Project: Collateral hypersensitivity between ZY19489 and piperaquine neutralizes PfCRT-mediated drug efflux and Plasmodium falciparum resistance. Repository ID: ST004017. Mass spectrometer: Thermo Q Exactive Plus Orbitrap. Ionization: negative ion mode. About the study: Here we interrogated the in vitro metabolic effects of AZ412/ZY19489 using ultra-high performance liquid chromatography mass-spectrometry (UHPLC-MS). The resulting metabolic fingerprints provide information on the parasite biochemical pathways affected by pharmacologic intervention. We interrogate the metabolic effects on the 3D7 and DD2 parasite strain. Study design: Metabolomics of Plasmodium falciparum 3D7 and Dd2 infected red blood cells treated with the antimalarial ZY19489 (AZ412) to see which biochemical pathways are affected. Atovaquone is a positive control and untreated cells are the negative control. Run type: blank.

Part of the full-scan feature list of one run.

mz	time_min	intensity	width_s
317.245	17.27	3.3e5	7
333.151	17.27	1.0e5	10
334.147	17.27	9.7e4	10
289.144	17.27	5.9e4	14
529.424	17.28	7.9e4	7
290.140	17.28	7.6e4	14
252.198	17.29	6.0e4	10
261.135	17.31	9.0e4	8
264.138	17.32	2.1e5	9
426.108	17.32	6.4e4	8
342.230	17.33	1.8e5	12
429.371	17.33	1.3e5	13
388.272	17.33	5.8e4	10
397.308	17.34	1.9e5	18
499.413	17.34	1.2e5	9
256.120	17.35	7.8e4	8
352.248	17.36	7.5e4	14
366.233	17.37	8.0e4	13
331.266	17.37	7.3e4	13
332.263	17.38	3.0e5	14
376.270	17.38	1.9e5	13
375.273	17.38	9.3e4	13
284.224	17.43	5.6e5	9
390.249	17.43	5.4e4	8
278.177	17.44	3.2e5	9
286.203	17.45	5.5e4	9
483.418	17.47	7.8e4	6
331.261	17.47	6.5e4	10
271.240	17.48	9.3e4	9
258.135	17.49	3.2e5	8
258.172	17.49	2.1e5	10
334.186	17.49	1.3e5	7
333.190	17.49	6.3e4	7
364.160	17.49	6.1e4	7
250.182	17.50	3.0e5	8
339.303	17.51	1.2e5	10
385.309	17.52	2.0e5	9
375.280	17.52	1.6e5	9
288.146	17.55	8.2e4	7
358.908	17.58	8.1e4	74
379.298	17.58	7.9e4	7
359.256	17.59	2.9e5	15
270.136	17.59	1.2e5	15
288.132	17.59	5.5e4	6
289.128	17.60	1.1e5	6
332.209	17.60	9.9e4	8
293.140	17.62	1.5e5	7
334.150	17.62	7.3e4	7
255.172	17.62	7.3e4	19
441.298	17.63	1.4e5	7
425.304	17.63	7.5e4	7
425.267	17.64	2.7e5	5
410.077	17.64	1.3e5	7
346.147	17.64	8.1e4	6
316.162	17.64	7.8e4	7
447.249	17.64	6.9e4	5
345.150	17.64	6.3e4	6
390.154	17.64	5.8e4	7
389.158	17.64	5.3e4	7
280.117	17.64	5.3e4	7
294.133	17.65	2.3e5	7
338.199	17.65	1.9e5	8
459.308	17.65	6.2e4	8
422.304	17.68	1.4e5	5
439.283	17.68	1.4e5	7
457.403	17.68	8.8e4	9
269.188	17.69	5.7e4	14
343.261	17.71	1.7e5	9
453.444	17.71	5.5e4	7
266.213	17.72	1.2e5	7
296.187	17.73	5.6e5	6
260.151	17.73	3.2e5	7
376.270	17.74	1.4e5	6
366.233	17.74	9.0e4	6
428.314	17.74	8.6e4	8
375.273	17.74	6.6e4	7
279.020	17.74	6.5e4	5
429.371	17.74	5.2e4	8
332.262	17.75	4.1e5	7
356.209	17.75	2.4e5	8
331.266	17.75	9.5e4	7
352.248	17.75	7.4e4	6
276.161	17.75	5.1e4	8
261.135	17.76	4.1e5	6
328.250	17.76	1.7e5	8
282.135	17.76	1.2e5	6
530.175	17.76	1.1e5	4
314.198	17.77	2.3e5	8
260.187	17.77	8.8e4	17
359.169	17.78	1.2e5	4
289.214	17.78	6.8e4	7
368.151	17.79	7.2e4	6
367.155	17.79	5.3e4	6
370.223	17.80	1.8e5	4
270.136	17.80	1.5e5	6
369.226	17.80	8.4e4	4
302.162	17.80	6.9e4	16
277.193	17.80	5.1e4	5
282.245	17.81	2.9e5	5
338.271	17.81	2.1e5	5
326.216	17.81	1.2e5	5
256.120	17.81	9.8e4	6
355.141	17.81	7.2e4	5
278.117	17.83	1.8e5	7
445.185	17.84	6.0e4	10
441.335	17.85	3.9e5	6
415.193	17.85	8.9e4	9
276.054	17.85	5.9e4	110
436.320	17.86	5.8e5	5
404.170	17.86	3.0e5	8
346.186	17.86	2.8e5	8
403.173	17.86	2.7e5	8
439.283	17.86	2.5e5	6
459.309	17.86	1.3e5	6
466.330	17.86	1.0e5	5
290.159	17.86	9.3e4	7
526.359	17.86	8.8e4	5
454.329	17.86	8.5e4	6
287.167	17.86	7.9e4	6
374.178	17.86	7.7e4	7
425.096	17.86	7.5e4	8
495.309	17.86	7.2e4	6
257.151	17.86	6.8e4	7
452.315	17.86	6.8e4	6
511.340	17.86	6.4e4	8
450.299	17.86	6.3e4	5
332.161	17.86	6.2e4	8
467.278	17.86	6.0e4	6
373.182	17.86	5.8e4	6
462.298	17.86	5.6e4	5
484.340	17.86	5.5e4	7
724.416	17.86	5.3e4	6
610.320	17.87	3.9e5	5
611.315	17.87	3.7e5	5
288.163	17.87	3.6e5	6
366.141	17.87	1.6e5	8
566.456	17.87	1.6e5	6
567.308	17.87	1.4e5	5
566.312	17.87	1.2e5	4
523.340	17.87	1.1e5	7
467.314	17.87	9.0e4	6
483.309	17.87	8.3e4	6
509.325	17.87	8.0e4	6
284.104	17.87	7.7e4	8
255.124	17.87	6.7e4	6
494.325	17.87	6.5e4	5
324.123	17.87	6.1e4	7
399.251	17.87	6.0e4	8
429.279	17.87	5.1e4	8
360.163	17.88	5.8e5	7
359.166	17.88	4.3e5	7
385.272	17.88	3.0e5	6
527.408	17.88	2.6e5	4
386.256	17.88	1.8e5	8
609.323	17.88	1.3e5	5
441.299	17.88	8.5e4	12
413.312	17.88	7.1e4	6
468.345	17.88	5.3e4	6
520.293	17.88	5.2e4	5
424.092	17.89	4.8e5	8
525.356	17.89	2.3e5	7
439.319	17.89	2.1e5	9
473.324	17.89	2.0e5	8
526.424	17.89	1.9e5	5
413.305	17.89	1.8e5	7
262.122	17.89	1.3e5	7
400.235	17.89	1.3e5	8
345.190	17.89	1.2e5	8
522.356	17.89	1.2e5	6
358.170	17.89	1.1e5	6
401.177	17.89	1.0e5	9
552.440	17.89	7.9e4	5
636.498	17.89	7.0e4	6
540.367	17.89	5.2e4	7
330.178	17.90	4.4e5	10
471.309	17.90	3.0e5	7
457.330	17.90	1.7e5	8
471.345	17.90	1.3e5	6
402.175	17.90	1.1e5	9
416.190	17.90	9.5e4	9
386.312	17.90	7.9e4	13
470.325	17.90	5.7e4	8
253.156	17.91	5.7e5	5
359.293	17.91	5.6e5	10
437.304	17.91	1.2e5	6
423.288	17.92	1.4e5	9
299.271	17.93	2.5e5	8
294.133	17.93	1.5e5	11
296.260	17.93	1.3e5	6
442.207	17.93	8.2e4	5
340.250	17.93	5.3e4	7
497.325	17.94	5.2e4	11
507.345	17.95	3.7e5	6
385.309	17.95	3.2e5	14
275.075	17.95	8.2e4	6
465.298	17.95	6.8e4	10
320.158	17.95	5.2e4	6
321.154	17.96	1.1e5	6
398.033	17.97	1.1e5	6
456.345	17.97	5.7e4	12
271.131	17.98	5.3e4	5
316.170	17.99	1.1e5	8
252.089	17.99	6.4e4	6
326.199	18.00	2.9e5	10
306.193	18.00	1.4e5	20
335.218	18.00	9.2e4	8
284.151	18.00	7.4e4	23
310.240	18.00	6.7e4	15
311.197	18.00	5.3e4	5
264.161	18.01	3.2e5	7
324.183	18.01	2.1e5	6
318.156	18.01	1.1e5	6
335.147	18.01	8.4e4	6
282.172	18.03	4.1e5	20
270.208	18.05	1.7e5	9
293.141	18.05	1.0e5	10
509.361	18.06	8.7e4	7
318.185	18.07	1.1e5	6
351.267	18.08	4.9e5	7
342.230	18.08	4.5e5	10
282.245	18.11	1.4e5	7
291.172	18.11	6.4e4	6
278.162	18.11	6.0e4	7
531.142	18.11	5.3e4	6
340.287	18.11	5.2e4	11
260.151	18.12	1.4e5	8
265.128	18.12	5.7e4	21
405.284	18.13	5.4e5	6
319.217	18.13	7.6e4	10
287.179	18.13	6.1e4	5
360.260	18.13	5.3e4	21
328.287	18.14	9.6e4	7
453.371	18.14	8.9e4	8
382.259	18.14	7.9e4	6
404.287	18.14	6.7e4	6
362.273	18.14	6.5e4	6
329.246	18.15	1.4e5	12
396.244	18.15	5.9e4	6
359.256	18.16	2.9e5	21
404.228	18.16	2.7e5	5
370.225	18.16	1.1e5	7
318.142	18.16	7.4e4	5
316.177	18.17	3.9e5	7
254.177	18.17	1.7e5	11
321.154	18.17	1.5e5	5
326.235	18.17	1.5e5	9
319.138	18.17	1.5e5	5
403.232	18.17	1.3e5	5
517.423	18.17	1.1e5	5
338.271	18.17	8.4e4	11
320.158	18.17	7.1e4	5
252.198	18.17	6.8e4	8
567.476	18.17	6.5e4	5
432.220	18.17	6.4e4	6
334.180	18.17	5.4e4	11
301.214	18.18	2.4e5	9
541.423	18.18	1.2e5	4
568.507	18.18	1.2e5	5
285.259	18.18	1.2e5	11
482.207	18.18	1.0e5	8
541.351	18.18	9.6e4	5
459.292	18.18	7.9e4	8
418.277	18.18	6.4e4	6
584.502	18.18	6.3e4	6
320.237	18.18	5.8e4	6
417.281	18.18	5.1e4	6
511.413	18.19	1.8e5	6
388.292	18.19	1.5e5	7
352.248	18.19	1.0e5	9
344.282	18.19	8.7e4	7
460.288	18.19	7.7e4	8
285.254	18.19	5.8e4	7
347.169	18.20	3.2e5	7
339.182	18.20	3.0e5	6
443.387	18.20	2.1e5	6
591.510	18.20	1.8e5	5
404.301	18.20	1.4e5	7
542.455	18.20	1.1e5	6
543.439	18.20	9.4e4	5
527.408	18.20	8.7e4	7
330.266	18.20	8.0e4	8
624.450	18.20	7.9e4	5
360.294	18.20	7.5e4	6
255.125	18.20	7.4e4	6
526.460	18.20	7.1e4	5
304.177	18.20	6.9e4	11
376.157	18.20	5.9e4	7
531.439	18.20	5.7e4	6
399.287	18.20	5.2e4	8
347.205	18.21	2.9e5	6
317.209	18.21	2.8e5	7
399.204	18.21	1.4e5	6
318.193	18.21	1.3e5	8
653.561	18.21	8.1e4	6
369.277	18.21	7.7e4	9
529.423	18.21	7.4e4	8
541.387	18.21	7.3e4	4
403.304	18.21	6.0e4	8
499.449	18.21	5.5e4	8
527.444	18.22	2.7e5	5
485.325	18.22	1.9e5	5
485.361	18.22	1.3e5	5
514.460	18.22	1.2e5	5
492.418	18.22	5.2e4	6
348.202	18.23	5.7e5	6
289.213	18.23	3.7e5	7
257.188	18.23	1.6e5	10
278.154	18.23	1.5e5	5
466.294	18.24	2.3e5	5
508.413	18.24	1.1e5	6
553.460	18.24	5.9e4	5
268.193	18.25	2.2e5	7
471.345	18.25	2.2e5	5
466.330	18.25	2.2e5	4
259.122	18.25	1.4e5	4
383.256	18.25	8.7e4	6
284.212	18.25	5.4e4	3
429.190	18.25	5.1e4	6
274.167	18.26	5.6e5	6
497.434	18.26	1.4e5	9
447.299	18.26	1.4e5	5
355.261	18.26	1.1e5	24
398.178	18.26	1.0e5	6
469.366	18.26	6.5e4	14
429.334	18.26	5.3e4	8
264.138	18.27	1.7e5	5
453.444	18.27	1.7e5	5
399.174	18.27	1.0e5	6
313.186	18.27	9.5e4	6
334.186	18.27	7.9e4	5
342.172	18.27	6.8e4	7
279.209	18.27	6.5e4	21
314.271	18.27	6.5e4	11
455.350	18.27	5.6e4	8
565.460	18.28	1.9e5	5
329.171	18.28	5.9e4	5
316.170	18.29	1.4e5	5
297.183	18.29	1.0e5	11
387.324	18.29	7.5e4	6
316.214	18.30	2.7e5	9
399.360	18.30	1.2e5	6
279.144	18.31	6.5e4	4
262.977	18.31	5.5e4	4
298.944	18.32	2.1e5	5
415.194	18.32	6.7e4	11
416.190	18.32	5.5e4	12
439.320	18.33	2.8e5	6
284.151	18.33	2.4e5	6
403.173	18.33	2.3e5	8
469.293	18.33	2.2e5	7
404.170	18.33	2.1e5	9
452.315	18.33	8.1e4	8
402.177	18.33	6.9e4	9
456.345	18.33	6.8e4	8
468.309	18.34	5.1e5	4
330.178	18.34	3.2e5	14
609.323	18.34	1.6e5	5
499.304	18.34	1.5e5	8
400.272	18.34	1.5e5	4
539.335	18.34	1.4e5	6
497.361	18.34	1.1e5	15
400.235	18.34	1.1e5	9
527.371	18.34	9.1e4	8
454.316	18.34	6.6e4	4
459.308	18.34	6.3e4	9
465.298	18.34	5.9e4	8
512.416	18.34	5.5e4	7
360.163	18.35	5.5e5	8
525.356	18.35	4.8e5	6
457.329	18.35	2.0e5	6
497.325	18.35	1.3e5	6
454.328	18.35	8.3e4	8
481.293	18.35	6.7e4	6
471.328	18.35	6.2e4	8
479.314	18.35	5.9e4	5
508.340	18.35	5.3e4	8
480.345	18.36	5.8e5	5
424.092	18.36	5.2e5	9
359.166	18.36	4.0e5	8
610.320	18.36	3.9e5	6
611.315	18.36	3.7e5	6
322.134	18.36	2.5e5	10
540.367	18.36	2.2e5	6
262.122	18.36	1.7e5	7
386.256	18.36	1.6e5	9
567.308	18.36	1.6e5	5
511.340	18.36	1.6e5	8
413.309	18.36	1.3e5	6
566.312	18.36	1.1e5	5
374.178	18.36	1.1e5	6
284.104	18.36	1.0e5	8
449.305	18.36	8.8e4	6
436.320	18.36	8.6e4	7
324.123	18.36	7.6e4	8
761.619	18.36	7.4e4	4
513.356	18.36	7.0e4	7
326.071	18.36	6.4e4	6
512.335	18.36	5.9e4	6
336.162	18.36	5.1e4	5
453.038	18.36	5.1e4	2
